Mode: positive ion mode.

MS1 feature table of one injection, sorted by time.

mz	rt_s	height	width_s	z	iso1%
449.068	1027	9.2e4	7	-	-
205.095	1027	8.2e4	12	-	-
653.158	1029	9.1e5	9	1	25
205.097	1029	4.9e5	7	1	10
857.248	1029	3.0e5	7	1	38
670.184	1029	2.9e5	9	1	22
246.124	1029	2.5e5	9	-	-
1021.263	1030	9.0e4	9	1	47
1118.245	1030	7.4e4	9	1	51
466.101	1030	6.1e4	14	1	13
466.095	1032	8.3e5	14	1	14
369.111	1032	6.4e5	14	1	18
817.173	1032	2.6e5	10	1	33
483.121	1032	2.2e5	14	1	17
931.183	1032	1.2e5	10	1	30
449.068	1032	1.2e5	8	1	12
914.156	1032	1.1e5	10	1	39
369.108	1032	1.1e5	14	-	-
369.102	1032	1.0e5	14	1	19
834.200	1032	8.4e4	10	1	35
235.180	1043	2.6e5	74	-	-
566.207	1054	2.2e5	11	1	31
702.296	1058	8.8e4	9	-	-
351.166	1058	7.4e4	9	-	-
713.228	1060	7.9e4	7	-	-
235.180	1069	2.6e5	21	1	21
386.050	1093	1.5e5	9	1	16
339.107	1101	5.1e5	10	1	22
339.104	1101	9.7e4	10	1	18
339.100	1101	7.6e4	10	1	17
236.184	1101	6.5e4	41	-	-
379.038	1101	6.0e4	372	1	22
441.099	1103	9.1e4	8	-	-
876.259	1109	6.2e4	7	1	48
318.156	1111	1.3e6	9	1	2
319.159	1111	3.0e5	9	-	-
318.153	1111	2.5e5	7	1	23
318.149	1111	2.3e5	9	1	26
700.280	1114	1.1e5	8	-	-
399.121	1119	3.5e5	9	1	18
496.105	1119	3.4e5	11	1	17
470.104	1132	1.6e5	8	-	-
457.127	1134	1.1e5	10	-	-
387.128	1136	8.3e4	11	-	-
613.126	1141	2.2e5	9	-	-
633.202	1146	3.0e5	9	-	-
874.297	1146	1.3e5	9	1	47
332.171	1148	1.0e5	8	-	-
663.213	1150	2.0e5	8	1	34
404.155	1161	3.6e5	9	1	20
790.276	1161	1.4e5	8	-	-
225.076	1161	6.5e4	7	-	-
556.105	1163	4.9e5	7	1	22
235.180	1163	2.8e5	103	-	-
310.165	1164	2.7e5	9	1	21
387.201	1168	7.9e4	9	-	-
236.184	1171	6.9e4	54	-	-
531.170	1175	8.2e4	8	-	-
236.184	1204	6.5e4	13	-	-
236.184	1208	6.6e4	37	-	-
339.107	1211	1.0e5	9	-	-
235.180	1215	3.0e5	30	1	23
772.265	1226	8.8e4	9	-	-
251.085	1230	1.5e5	8	-	-
560.270	1232	6.4e4	9	-	-
418.023	1245	7.7e4	9	-	-
235.180	1257	3.1e5	31	-	-
380.032	1257	1.4e5	508	-	-
437.149	1259	2.6e5	9	-	-
839.260	1264	1.2e5	9	-	-
1080.355	1264	6.0e4	9	1	62
235.180	1266	3.0e5	17	-	-
869.271	1266	1.3e5	9	-	-
236.184	1304	6.5e4	44	-	-
236.184	1319	6.2e4	15	-	-
235.180	1327	3.2e5	52	-	-
469.353	1327	6.1e4	45	1	35
379.038	1340	6.8e4	222	1	25
236.184	1343	6.8e4	33	-	-
496.131	1364	3.4e5	10	1	23
469.120	1364	6.0e4	8	-	-
235.180	1371	3.4e5	42	-	-
323.123	1376	4.1e5	11	1	17
306.097	1376	3.3e5	11	1	11
628.213	1376	1.7e5	7	1	31
914.370	1376	9.8e4	11	1	43
323.121	1376	8.5e4	11	-	-
323.117	1376	6.4e4	11	1	16
306.094	1376	6.1e4	14	-	-
236.184	1378	7.1e4	38	-	-
531.170	1398	1.2e6	11	1	24
391.045	1398	8.4e4	9	-	-
772.266	1400	3.9e5	11	1	39
772.250	1400	6.8e4	11	1	32
772.227	1400	6.5e4	11	1	38
235.180	1413	3.5e5	41	1	23
380.032	1413	1.5e5	188	-	-
377.041	1413	8.4e4	624	-	-
501.160	1419	8.5e4	9	-	-
236.183	1445	6.9e4	17	-	-
457.206	1454	8.1e4	8	-	-
236.184	1460	7.2e4	17	-	-
235.180	1465	3.5e5	46	1	17
235.180	1484	3.4e5	13	-	-
469.353	1484	6.4e4	166	-	-
235.180	1495	3.3e5	10	-	-
235.180	1506	3.3e5	11	-	-
737.228	1512	7.2e5	11	1	40
978.323	1512	2.1e5	9	1	48
737.193	1512	1.1e5	11	1	38
619.276	1524	9.0e4	9	-	-
235.180	1526	3.5e5	32	-	-
707.217	1533	8.9e4	8	1	28
235.180	1557	3.5e5	28	-	-
236.184	1568	7.2e4	11	-	-
236.184	1588	7.6e4	141	-	-
235.180	1595	3.6e5	37	-	-
737.228	1601	7.9e4	11	1	44
236.184	1617	8.2e4	26	-	-
235.180	1636	3.7e5	33	1	2
811.418	1636	1.0e5	1594	-	-
236.184	1639	8.2e4	43	-	-
235.180	1652	3.6e5	19	-	-
810.415	1656	2.4e5	1830	-	-
609.256	1669	8.4e4	1572	-	-
540.612	1688	8.6e4	263	-	-
236.184	1699	8.5e4	15	-	-
236.184	1732	8.2e4	118	-	-
235.180	1750	4.0e5	123	-	-
540.946	1764	6.8e4	59	-	-
236.184	1769	7.9e4	19	-	-
377.041	1786	1.0e5	370	-	-
235.180	1790	3.9e5	13	1	22
810.917	1792	2.1e5	1782	-	-
235.180	1806	3.8e5	17	1	20
469.353	1809	6.5e4	56	-	-
379.038	1814	8.1e4	486	-	-
380.032	1821	1.7e5	503	1	18
235.180	1827	4.0e5	26	-	-
235.180	1842	3.7e5	9	-	-
469.353	1854	6.1e4	46	-	-
235.180	1856	3.8e5	13	-	-
236.184	1867	8.5e4	13	-	-
236.184	1871	9.1e4	70	-	-
235.180	1883	3.8e5	27	-	-
469.353	1891	6.5e4	43	-	-
235.180	1905	3.9e5	22	-	-
379.038	1908	8.0e4	98	-	-
469.353	1908	6.7e4	8	-	-
236.184	1927	7.3e4	8	-	-
235.180	1942	3.8e5	22	-	-
343.295	1945	6.9e4	10	-	-
235.180	1957	3.8e5	42	-	-
380.032	1961	1.6e5	14	-	-
469.353	1969	8.4e4	86	-	-
380.032	1985	1.7e5	20	-	-
235.180	2004	4.1e5	10	-	-
235.180	2010	3.9e5	10	1	20
469.353	2014	6.6e4	24	-	-
236.184	2018	8.6e4	141	-	-
380.032	2030	1.7e5	123	-	-
316.284	2030	1.0e5	10	-	-
1119.724	2045	1.5e5	814	-	-
236.184	2051	8.7e4	14	-	-
469.353	2057	7.6e4	41	-	-
236.184	2063	9.2e4	62	-	-
469.353	2080	8.0e4	59	-	-
236.184	2102	8.4e4	10	-	-
235.180	2110	4.2e5	96	1	23
380.032	2114	1.7e5	8	1	20
1120.727	2120	6.2e4	652	-	-
235.176	2124	7.3e4	25	-	-
380.032	2131	1.7e5	15	-	-
609.280	2133	6.9e5	1932	1	29
235.180	2133	4.3e5	25	-	-
379.038	2151	8.5e4	229	-	-
378.031	2155	9.0e4	1380	-	-
236.184	2157	1.0e5	41	-	-
380.032	2159	1.8e5	30	-	-
236.184	2163	8.2e4	6	-	-
378.035	2175	5.9e5	1317	-	-
235.180	2175	4.4e5	50	1	21
380.032	2175	1.7e5	28	1	19
404.206	2187	1.9e5	9	1	24
387.180	2187	1.2e5	9	-	-
762.211	2187	6.5e4	13	1	32
504.259	2187	6.5e4	15	1	31
266.232	2189	2.0e5	22	1	15
249.206	2189	6.2e4	20	-	-
126.541	2194	6.8e4	14	-	-
126.543	2196	1.1e5	5	-	-
253.084	2199	1.6e6	13	1	11
505.164	2199	1.3e6	10	1	39
253.081	2199	1.1e6	13	1	16
126.542	2199	1.9e5	10	-	-
254.085	2199	1.4e5	13	1	25
861.359	2199	8.0e4	13	1	52
253.086	2201	6.2e6	13	1	18
126.543	2201	1.9e5	7	-	-
726.360	2201	1.6e5	232	1	47
